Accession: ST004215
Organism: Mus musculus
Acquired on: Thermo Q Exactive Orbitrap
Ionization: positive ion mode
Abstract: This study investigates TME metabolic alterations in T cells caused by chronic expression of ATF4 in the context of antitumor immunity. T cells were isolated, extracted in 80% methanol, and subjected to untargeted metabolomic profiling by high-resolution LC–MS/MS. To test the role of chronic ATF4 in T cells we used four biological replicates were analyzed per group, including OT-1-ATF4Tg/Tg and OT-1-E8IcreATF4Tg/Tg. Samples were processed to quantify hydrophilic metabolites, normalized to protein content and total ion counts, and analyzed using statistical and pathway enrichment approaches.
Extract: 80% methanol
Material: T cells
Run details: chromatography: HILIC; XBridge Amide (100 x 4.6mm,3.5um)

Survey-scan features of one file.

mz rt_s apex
208.013 295 2.1e4
207.159 295 2.1e4
194.092 295 2.1e4
134.071 295 2.1e4
375.182 295 1.8e4
416.212 295 1.8e4
123.079 297 4.3e4
132.120 298 4.6e4
195.160 300 2.9e5
104.107 300 2.3e5
256.299 300 6.2e4
393.199 300 6.2e4
138.102 300 4.9e4
431.128 302 2.2e5
415.154 302 9.4e4
181.097 302 5.7e4
146.060 302 5.3e4
207.087 302 4.8e4
208.108 302 4.2e4
175.086 302 3.6e4
100.039 302 3.0e4
132.143 302 2.6e4
193.145 302 2.1e4
74.096 304 4.4e5
236.122 304 4.8e4
231.112 304 3.7e4
768.422 304 3.2e4
228.113 304 2.8e4
168.091 304 1.9e4
166.079 305 3.8e4
251.150 305 3.8e4
166.093 305 3.1e4
82.042 305 2.8e4
98.292 305 1.9e4
214.141 305 1.8e4
270.315 307 3.8e4
553.611 309 4.2e4
785.335 309 3.7e4
191.154 309 3.5e4
453.110 309 2.0e4
451.226 310 5.2e5
205.170 310 8.5e4
259.176 310 5.8e4
703.572 310 5.0e4
815.695 310 2.7e4
508.581 310 2.6e4
836.539 310 2.2e4
198.123 310 1.9e4
840.571 312 7.1e4
762.525 312 6.2e4
332.330 312 5.7e4
118.082 312 4.3e4
288.253 312 4.0e4
166.080 312 3.9e4
788.541 312 3.4e4
814.555 312 3.3e4
173.140 312 3.1e4
812.540 312 2.8e4
416.158 312 2.1e4
190.086 312 2.1e4
208.013 312 1.9e4
790.557 314 1.8e5
150.076 314 5.5e4
838.555 314 2.6e4
219.185 314 2.2e4
340.393 316 3.8e5
132.085 316 6.0e4
304.299 316 4.3e4
522.596 316 2.7e4
368.424 316 2.1e4
122.063 316 1.8e4
312.362 317 1.0e5
67.029 317 5.5e4
880.588 317 4.6e4
166.080 317 3.5e4
854.571 317 2.8e4
411.140 317 1.8e4
409.143 319 5.2e4
83.058 319 5.2e4
882.602 319 3.7e4
309.126 319 2.3e4
144.149 319 1.9e4
132.097 321 2.3e5
476.406 321 2.5e4
177.102 321 1.8e4
256.299 324 1.2e5
338.160 324 2.7e4
194.092 324 2.0e4
272.185 326 1.3e5
132.987 326 4.3e4
270.315 326 4.1e4
156.042 326 3.6e4
140.068 326 2.7e4
207.185 326 2.4e4
142.122 326 1.8e4
164.935 328 1.5e5
148.961 328 1.4e5
304.167 328 1.4e5
118.082 328 6.2e4
524.371 328 5.8e4
168.065 328 5.2e4
272.150 328 3.7e4
319.166 328 2.8e4
244.119 328 2.7e4
116.107 328 2.5e4
132.115 328 2.4e4
297.290 328 2.1e4
522.354 329 4.7e4
80.037 329 2.1e4
166.093 331 2.9e4
316.919 331 2.2e4
371.228 331 2.2e4
142.086 331 1.9e4
130.086 333 5.3e5
170.081 333 3.2e5
496.339 334 2.1e5
161.092 334 1.7e5
147.076 334 8.4e4
455.347 334 3.1e4
373.166 334 2.3e4
93.045 334 1.9e4
188.201 336 4.5e4
494.323 336 3.9e4
502.292 336 2.7e4
132.061 336 2.4e4
163.027 338 4.7e4
480.308 338 2.5e4
158.190 338 2.2e4
468.307 340 2.5e4
166.933 340 2.1e4
233.078 340 2.0e4
454.292 341 4.2e4
269.222 341 2.5e4
188.825 341 2.0e4
389.279 343 6.0e4
118.082 343 6.0e4
137.943 343 3.1e4
236.915 343 2.3e4
130.159 345 3.2e5
132.118 345 4.6e4
246.784 345 2.5e4
157.170 345 2.5e4
262.758 345 1.9e4
303.120 347 6.2e4
282.191 347 5.2e4
165.113 347 5.0e4
81.047 347 2.3e4
218.943 348 2.3e5
234.917 348 9.6e4
206.982 348 9.5e4
191.008 348 8.9e4
220.941 348 3.4e4
166.093 348 2.8e4
175.034 348 2.8e4
284.233 348 2.6e4
253.191 348 2.6e4
137.065 348 2.4e4
269.258 348 2.3e4
114.128 348 2.1e4
169.133 350 3.6e4
336.192 350 2.4e4
244.786 350 2.2e4
320.716 350 1.9e4
184.056 352 2.4e4
202.143 352 1.9e4
180.113 352 1.8e4
441.331 353 5.4e5
477.308 353 2.1e5
61.040 353 1.5e5
203.223 353 1.1e5
212.118 353 8.4e4
147.053 353 2.4e4
200.034 353 2.1e4
132.097 355 2.5e5
198.209 355 1.8e5
341.294 355 6.1e4
114.893 355 6.0e4
132.084 355 5.6e4
102.066 355 4.0e4
230.158 355 2.0e4
228.232 355 1.9e4
126.074 357 4.5e4
184.181 357 3.4e4
110.060 357 2.5e4
190.086 357 1.9e4
132.106 359 2.2e5
182.190 359 1.1e5
192.159 359 4.8e4
186.828 359 2.7e4
125.084 359 2.4e4
111.092 359 2.2e4
152.047 359 2.2e4
168.123 359 1.8e4
118.090 360 5.2e4
140.001 360 3.9e4
122.063 360 2.4e4
157.170 360 2.1e4
143.118 360 1.8e4
132.108 362 2.2e5
129.139 362 1.4e5
